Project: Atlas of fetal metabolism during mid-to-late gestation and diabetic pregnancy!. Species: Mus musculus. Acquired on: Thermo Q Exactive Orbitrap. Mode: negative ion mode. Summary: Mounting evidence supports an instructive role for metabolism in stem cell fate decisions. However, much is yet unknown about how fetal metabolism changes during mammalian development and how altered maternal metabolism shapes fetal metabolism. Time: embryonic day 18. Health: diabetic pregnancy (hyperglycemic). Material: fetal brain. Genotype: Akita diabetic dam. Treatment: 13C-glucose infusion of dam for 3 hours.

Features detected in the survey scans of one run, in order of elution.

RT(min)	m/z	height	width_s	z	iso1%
8.64	140.0552	2.3e5	28	-	-
8.64	243.0267	2.2e5	22	-	-
8.64	708.0584	2.0e5	16	1	20
8.64	849.0775	1.5e5	16	-	-
8.64	398.1292	1.5e5	22	-	-
8.64	140.0217	1.1e5	19	-	-
8.64	139.9878	1.1e5	22	-	-
8.64	990.0954	1.0e5	13	-	-
8.64	140.0256	6.5e4	22	-	-
8.64	323.0768	6.1e4	22	-	-
8.64	117.0327	5.6e4	16	-	-
8.64	139.9971	5.2e4	19	-	-
8.64	146.9810	5.1e4	31	-	-
8.64	117.0221	4.6e4	19	-	-
8.64	292.0668	3.1e4	38	-	-
8.64	94.9546	2.3e4	47	-	-
8.64	332.0378	2.2e4	13	-	-
8.69	563.0671	2.2e5	16	-	-
8.69	845.1054	2.1e5	13	-	-
8.69	141.0075	1.5e5	22	-	-
8.69	585.0499	1.0e5	16	-	-
8.69	233.0770	7.9e4	31	-	-
8.69	467.0895	7.7e4	19	-	-
8.69	180.0032	7.3e4	22	-	-
8.69	260.0882	5.4e4	28	-	-
8.69	447.0940	5.1e4	19	-	-
8.69	276.0829	4.8e4	16	-	-
8.69	184.9326	4.7e4	101	-	-
8.69	195.9681	4.6e4	19	-	-
8.69	269.0902	3.1e4	28	-	-
8.69	539.1476	3.0e4	13	-	-
8.69	94.9689	2.8e4	60	-	-
8.69	177.9664	2.7e4	13	-	-
8.69	179.9905	2.6e4	16	-	-
8.69	238.1076	2.5e4	44	-	-
8.69	255.0559	2.1e4	13	-	-
8.69	158.1255	2.1e4	35	-	-
8.74	444.0307	2.2e5	16	-	-
8.74	340.9965	1.6e5	16	-	-
8.74	217.9880	1.3e5	19	-	-
8.74	140.0032	1.3e5	22	-	-
8.74	351.0986	1.0e5	22	-	-
8.74	488.0573	1.0e5	16	-	-
8.74	223.9930	9.4e4	22	-	-
8.74	167.9959	7.0e4	19	-	-
8.74	201.0507	5.1e4	16	-	-
8.74	160.0236	4.5e4	41	-	-
8.74	184.9512	4.2e4	35	-	-
8.74	172.0238	3.8e4	25	-	-
8.74	295.0804	3.7e4	13	-	-
8.74	464.0042	3.2e4	13	-	-
8.74	231.0264	3.2e4	16	-	-
8.74	318.9858	2.9e4	13	-	-
8.74	112.9841	2.8e4	50	-	-
8.74	194.0286	2.5e4	31	-	-
8.74	159.0651	1.8e4	25	-	-
8.74	178.9021	1.8e4	31	-	-
8.79	219.9770	1.5e5	25	-	-
8.79	219.0612	1.1e5	16	-	-
8.79	147.0194	8.9e4	16	-	-
8.79	146.0162	8.7e4	16	-	-
8.79	303.0938	7.8e4	16	-	-
8.79	246.0722	6.9e4	19	-	-
8.79	274.1403	6.1e4	19	-	-
8.79	173.0151	5.3e4	16	-	-
8.79	88.9865	4.4e4	41	-	-
8.79	102.0263	3.1e4	22	-	-
8.79	350.0486	2.6e4	19	-	-
8.79	184.0602	2.5e4	38	-	-
8.79	186.1125	1.9e4	13	-	-
8.84	379.0067	2.2e5	13	-	-
8.84	259.9699	1.4e5	19	-	-
8.84	297.9546	1.3e5	13	-	-
8.84	618.0019	1.3e5	10	-	-
8.84	240.0174	1.1e5	31	-	-
8.84	400.9886	9.7e4	13	-	-
8.84	182.9295	4.3e4	54	-	-
8.84	400.0405	4.2e4	25	-	-
8.84	184.9533	3.5e4	16	-	-
8.84	161.0076	3.2e4	35	-	-
8.84	182.9762	2.8e4	41	-	-
8.84	230.0144	2.4e4	13	-	-
8.90	574.9598	1.4e5	13	-	-
8.90	445.0164	1.3e5	16	-	-
8.90	96.9760	1.3e5	527	-	-
8.90	319.0359	1.3e5	16	-	-
8.90	364.0642	1.0e5	16	-	-
8.90	476.9831	9.7e4	16	-	-
8.90	336.0689	5.2e4	22	-	-
8.90	377.9206	4.8e4	16	-	-
8.90	210.0067	4.3e4	19	-	-
8.95	433.9412	2.3e5	19	-	-
8.95	170.9956	2.1e5	92	-	-
8.95	96.9423	2.1e5	25	-	-
8.95	531.9174	2.1e5	19	-	-
8.95	96.9940	2.0e5	38	-	-
8.95	96.9645	1.7e5	22	-	-
8.95	672.9364	1.3e5	13	-	-
8.95	357.9466	1.2e5	28	-	-
8.95	118.9501	1.2e5	207	-	-
8.95	326.9877	1.1e5	16	-	-
8.95	103.0022	1.1e5	25	-	-
8.95	291.0116	9.7e4	19	-	-
8.95	431.0354	8.9e4	22	-	-
8.95	420.0202	7.0e4	13	-	-
8.95	553.8996	5.9e4	22	-	-
8.95	503.1602	5.4e4	25	-	-
8.95	184.9892	4.3e4	44	-	-
8.95	314.9922	4.2e4	13	-	-
8.95	194.9958	4.2e4	13	-	-
8.95	621.9732	4.1e4	16	-	-
8.95	152.9256	2.9e4	13	-	-
8.95	280.0348	2.9e4	31	-	-
9.00	320.0743	2.2e5	32	-	-
9.00	132.9970	2.2e5	28	-	-
9.00	179.0298	2.2e5	9	-	-
9.00	220.8828	2.0e5	22	-	-
9.00	178.9928	1.9e5	31	-	-
9.00	387.1164	1.6e5	22	-	-
9.00	122.9054	1.2e5	22	-	-
9.00	163.0236	1.0e5	38	-	-
9.00	318.8596	9.1e4	16	-	-
9.00	292.7904	7.2e4	19	-	-
9.00	629.8945	7.0e4	16	-	-
9.00	176.8720	6.2e4	16	-	-
9.00	651.8763	5.7e4	22	-	-
9.00	392.9033	5.7e4	12	-	-
9.00	203.0661	5.6e4	19	-	-
9.00	555.8628	4.3e4	12	-	-
9.00	262.0020	4.0e4	16	-	-
9.05	178.9895	2.2e5	22	-	-
9.05	179.0469	2.1e5	19	-	-
9.05	96.9714	1.7e5	19	-	-
9.05	488.8758	1.6e5	19	-	-
9.05	280.0125	1.5e5	25	-	-
9.05	610.7976	1.3e5	19	-	-
9.05	336.8700	1.1e5	19	-	-
9.05	398.8850	9.7e4	16	-	-
9.05	455.9233	9.5e4	25	-	-
9.05	179.0658	9.1e4	19	-	-
9.05	496.8614	8.0e4	16	-	-
9.05	137.9390	7.7e4	22	-	-
9.05	239.0763	7.5e4	22	-	-
9.05	135.0368	7.4e4	31	-	-
9.05	141.0178	6.6e4	19	-	-
9.05	133.0031	6.3e4	22	-	-
9.05	552.9514	6.2e4	22	-	-
9.05	641.0053	6.0e4	16	-	-
9.05	268.9826	5.7e4	28	-	-
9.05	261.0374	5.3e4	16	-	-
9.05	311.1678	4.4e4	60	-	-
9.05	261.0066	4.1e4	22	-	-
9.05	135.0444	3.7e4	98	-	-
9.05	73.2307	3.3e4	12	-	-
9.10	195.0184	2.3e5	22	-	-
9.10	71.0124	2.3e5	25	-	-
9.10	363.0184	2.2e5	19	-	-
9.10	284.0217	2.2e5	16	-	-
9.10	96.9573	2.2e5	25	-	-
9.10	560.1384	2.2e5	19	1	26
9.10	133.0169	2.1e5	22	-	-
9.10	194.9528	1.9e5	22	-	-
9.10	135.9436	1.7e5	25	-	-
9.10	398.9543	1.6e5	16	-	-
9.10	133.0342	1.6e5	22	-	-
9.10	272.9232	1.5e5	25	-	-
9.10	255.9119	1.4e5	22	-	-
9.10	543.0283	1.3e5	16	-	-
9.10	201.0369	1.3e5	28	-	-
9.10	133.0054	1.3e5	16	-	-
9.10	96.9709	1.2e5	25	-	-
9.10	133.0013	1.2e5	13	-	-
9.10	134.0579	1.2e5	28	-	-
9.10	397.0783	1.2e5	25	-	-
9.10	231.9935	1.2e5	22	-	-
9.10	134.0324	1.1e5	22	-	-
9.10	133.0211	9.9e4	16	-	-
9.10	292.8688	9.4e4	16	-	-
9.10	510.8582	9.4e4	25	-	-
9.10	496.9307	9.3e4	19	-	-
9.10	134.0207	9.2e4	22	-	-
9.10	125.0229	9.2e4	19	-	-
9.10	738.9819	9.2e4	19	-	-
9.10	137.0235	9.0e4	22	-	-
9.10	225.0606	8.4e4	19	-	-
9.10	96.9812	8.2e4	16	-	-
9.10	256.9093	8.1e4	25	-	-
9.10	96.9635	7.9e4	25	-	-
9.10	239.9795	7.7e4	19	-	-
9.10	194.9600	7.5e4	12	-	-
9.10	382.9947	7.4e4	19	-	-
9.10	364.9838	7.3e4	19	-	-
9.10	225.9839	7.1e4	19	-	-
9.10	206.0658	7.0e4	19	-	-
9.10	96.9623	6.8e4	28	-	-
9.10	176.9427	6.7e4	19	-	-
9.10	176.9973	6.6e4	19	-	-
9.10	256.9167	6.2e4	22	-	-
9.10	134.9775	5.9e4	19	-	-
9.10	457.9845	5.9e4	12	-	-
9.10	462.9606	5.7e4	16	-	-
9.10	330.8785	5.6e4	28	-	-
9.10	292.9730	5.5e4	16	-	-
9.10	105.0178	5.0e4	53	-	-
9.10	406.0314	4.8e4	47	-	-
9.10	177.0394	4.6e4	16	-	-
9.10	139.0056	4.5e4	41	-	-
9.10	176.9412	4.5e4	12	-	-
9.10	458.8516	4.1e4	22	-	-
9.10	219.0351	3.9e4	16	-	-
9.10	460.9950	3.6e4	19	-	-
9.10	534.8027	3.1e4	22	-	-
9.10	336.9529	3.1e4	16	-	-
9.10	270.9855	3.0e4	25	-	-
9.16	276.0243	2.3e5	16	-	-
9.16	96.9931	2.2e5	19	-	-
9.16	314.8792	1.8e5	28	-	-
9.16	396.9904	1.6e5	28	-	-
9.16	118.0122	1.6e5	22	-	-
9.16	316.9531	1.5e5	22	1	30
9.16	182.9353	1.4e5	94	-	-
9.16	416.9649	1.4e5	16	-	-
9.16	96.9800	1.3e5	25	-	-
9.16	404.0519	1.3e5	41	-	-
9.16	183.0273	1.2e5	32	-	-
9.16	355.0092	1.2e5	25	-	-
9.16	324.0725	1.2e5	19	-	-
9.16	263.0365	1.2e5	25	-	-
9.16	394.8451	9.9e4	22	-	-
9.16	366.1077	9.4e4	16	-	-
9.16	519.0503	8.8e4	19	-	-
9.16	274.0248	8.7e4	16	-	-
9.16	439.0845	8.6e4	16	-	-
9.16	362.9954	8.2e4	28	-	-
9.16	176.9094	7.5e4	16	-	-
9.16	198.9167	7.5e4	35	-	-
9.16	232.9970	7.2e4	22	-	-
9.16	264.0369	5.7e4	16	-	-
9.16	72.0157	5.5e4	16	-	-
9.16	532.8393	5.4e4	25	-	-
9.16	504.0098	5.3e4	25	-	-
9.16	237.9798	5.1e4	19	-	-
9.16	235.0126	5.1e4	22	-	-
9.16	240.9827	5.0e4	12	-	-
9.16	277.1547	4.7e4	16	-	-
9.16	454.8371	4.7e4	31	-	-
9.16	335.1004	4.7e4	31	-	-
9.16	175.9453	4.7e4	25	-	-
9.16	72.9916	4.5e4	25	-	-
9.16	318.9883	4.1e4	19	-	-
9.16	192.0501	4.0e4	13	-	-
9.16	315.9568	4.0e4	13	-	-
9.16	378.8853	3.4e4	25	-	-
9.16	219.0477	3.4e4	19	-	-
9.21	390.0190	2.3e5	13	-	-
9.21	394.0662	2.1e5	25	-	-
9.21	484.9851	2.1e5	19	1	32
9.21	266.9670	1.8e5	13	-	-
9.21	308.0567	1.3e5	44	-	-
9.21	391.0222	1.3e5	16	-	-
9.21	171.9994	1.2e5	13	-	-
9.21	133.9743	8.9e4	25	-	-
9.21	549.0612	8.7e4	13	-	-
9.21	294.0488	8.0e4	16	-	-
9.21	196.8935	7.6e4	34	-	-
9.21	476.9570	6.1e4	16	-	-
9.21	574.9332	5.8e4	16	-	-
9.21	185.0270	4.8e4	160	-	-
9.21	348.0245	4.6e4	19	-	-
9.21	374.9464	4.4e4	16	-	-
9.21	245.0270	4.3e4	25	-	-
9.26	319.0427	2.3e5	19	1	21
9.26	293.0457	1.8e5	19	-	-
9.26	349.0207	1.3e5	25	-	-
9.26	417.0194	1.1e5	16	-	-
9.26	336.8862	9.2e4	25	-	-
9.26	312.9766	7.3e4	31	-	-
9.26	446.9754	7.0e4	19	-	-
9.26	505.0392	6.7e4	13	-	-
9.26	410.9530	6.1e4	28	-	-
9.26	434.8627	6.0e4	28	-	-
9.26	475.0285	5.4e4	25	-	-
9.26	350.0241	5.1e4	19	-	-
9.26	234.9127	4.4e4	38	-	-
9.26	418.9727	4.1e4	25	-	-
9.26	232.9786	4.0e4	57	-	-
9.26	408.9908	3.1e4	13	-	-
9.32	535.0351	1.3e5	19	-	-
9.32	252.9235	1.1e5	35	-	-
9.32	182.8956	1.0e5	31	-	-
9.32	390.9535	1.0e5	28	-	-
9.32	497.0536	9.4e4	16	-	-
9.32	377.0117	9.2e4	16	-	-
9.32	135.0457	7.8e4	32	-	-
9.32	134.9863	6.2e4	28	-	-
9.32	135.0383	5.7e4	16	-	-
9.32	402.9671	5.1e4	31	-	-
9.32	426.9126	4.9e4	32	-	-
9.32	207.0456	4.4e4	16	-	-
9.32	206.9347	3.8e4	19	-	-
9.32	207.0222	3.2e4	16	-	-
9.32	270.0283	2.3e4	22	-	-
9.37	423.0212	1.9e5	19	-	-
9.37	289.1147	1.8e5	16	1	32
9.37	242.0331	1.8e5	19	-	-
9.37	328.9361	6.8e4	25	-	-
9.37	152.9849	5.8e4	28	-	-
9.37	422.0248	4.9e4	16	-	-
9.37	283.0292	4.9e4	31	-	-
9.37	304.9812	4.8e4	25	-	-
9.37	182.0115	4.6e4	16	-	-
9.37	387.0911	4.4e4	13	-	-
9.37	236.9872	4.4e4	19	-	-
9.37	356.8606	4.2e4	35	-	-
9.37	276.8945	3.0e4	19	-	-
9.37	389.9572	2.9e4	19	-	-
9.37	425.0369	2.6e4	13	-	-
9.37	307.1503	2.5e4	16	-	-
9.42	570.0624	2.2e5	22	-	-
9.42	282.0196	2.0e5	16	2	43
9.42	415.0354	1.7e5	22	1	16
9.42	346.9467	1.1e5	29	-	-
9.42	523.0556	9.0e4	16	-	-
9.42	283.0225	6.3e4	16	-	-
9.42	135.0124	4.7e4	35	-	-
9.42	685.0053	4.3e4	13	-	-
9.42	283.5245	4.3e4	19	-	-
9.42	587.0274	4.3e4	16	-	-
9.42	196.0645	3.7e4	16	-	-
9.42	364.9570	3.6e4	25	-	-
9.42	228.9957	3.3e4	16	-	-
9.42	285.0297	2.8e4	13	-	-
9.42	203.1028	2.7e4	13	-	-
9.42	196.9900	2.6e4	16	-	-
9.47	665.2131	9.9e4	25	1	28
9.47	134.9876	4.6e4	29	-	-
9.47	353.9346	3.6e4	13	-	-
9.47	388.9645	3.6e4	29	-	-
9.47	310.9876	3.5e4	32	-	-
9.47	379.0176	3.3e4	25	-	-
9.47	106.9793	2.3e4	13	-	-
9.47	200.0024	2.2e4	68	-	-
9.53	460.0262	1.6e5	16	-	-
9.53	338.9877	1.3e5	19	-	-
9.53	371.9450	7.8e4	19	-	-
9.53	536.0672	7.5e4	16	-	-
9.53	449.0322	6.7e4	19	-	-
9.53	182.9962	5.3e4	79	-	-
9.53	79.9555	5.3e4	25	-	-
9.53	195.9187	4.6e4	19	-	-
9.53	178.9021	4.3e4	54	-	-
9.53	195.9821	4.1e4	19	-	-
9.53	482.0081	3.8e4	16	-	-
9.53	176.0187	2.7e4	13	-	-
9.53	447.9333	2.6e4	13	-	-
9.53	166.0648	2.0e4	561	-	-
9.58	603.9636	1.9e5	19	-	-
9.58	180.5204	1.5e5	19	-	-
9.58	625.9444	7.0e4	19	-	-
9.58	184.9668	6.9e4	61	-	-
9.58	323.0276	6.5e4	26	-	-
9.58	384.0317	5.9e4	19	-	-
9.58	369.9562	5.3e4	19	-	-
9.58	542.9263	4.7e4	16	-	-
9.58	184.9509	4.1e4	28	-	-
9.58	723.9180	4.0e4	16	-	-
9.58	276.9800	4.0e4	22	-	-
9.58	135.0710	3.2e4	19	-	-
9.58	701.9402	3.0e4	13	-	-
9.58	403.0210	2.6e4	13	-	-
9.58	641.9122	2.6e4	16	-	-
9.58	522.9522	2.5e4	16	-	-
9.58	428.0264	2.4e4	23	-	-
9.58	313.0342	2.0e4	48	-	-
9.63	456.0206	2.1e5	13	1	20
9.63	182.9370	1.2e5	45	-	-
9.63	271.9992	1.1e5	16	-	-
9.63	480.9706	1.1e5	19	-	-
9.63	252.4898	1.1e5	22	-	-
9.63	264.4726	9.2e4	22	-	-
9.63	339.0352	7.0e4	26	-	-
9.63	622.0786	6.8e4	16	1	26
9.63	501.0402	5.8e4	13	-	-
9.63	543.9325	4.9e4	22	-	-
9.63	516.9711	4.7e4	19	-	-
9.63	200.9926	4.6e4	13	-	-
9.63	424.9760	4.0e4	22	-	-
9.63	545.9661	3.0e4	19	-	-
9.63	407.0074	2.8e4	13	-	-
9.63	583.9639	2.8e4	26	-	-
9.63	284.9774	2.6e4	16	-	-
9.63	408.0108	2.4e4	16	-	-
9.63	175.0347	2.4e4	13	-	-
9.63	570.9620	2.3e4	23	-	-
9.63	182.9412	1.9e4	23	-	-
9.63	198.9905	1.9e4	16	-	-
9.63	119.0335	1.8e4	166	-	-
9.69	416.9649	1.6e5	16	-	-
9.69	282.0281	1.1e5	19	-	-
9.69	663.0229	1.1e5	16	-	-
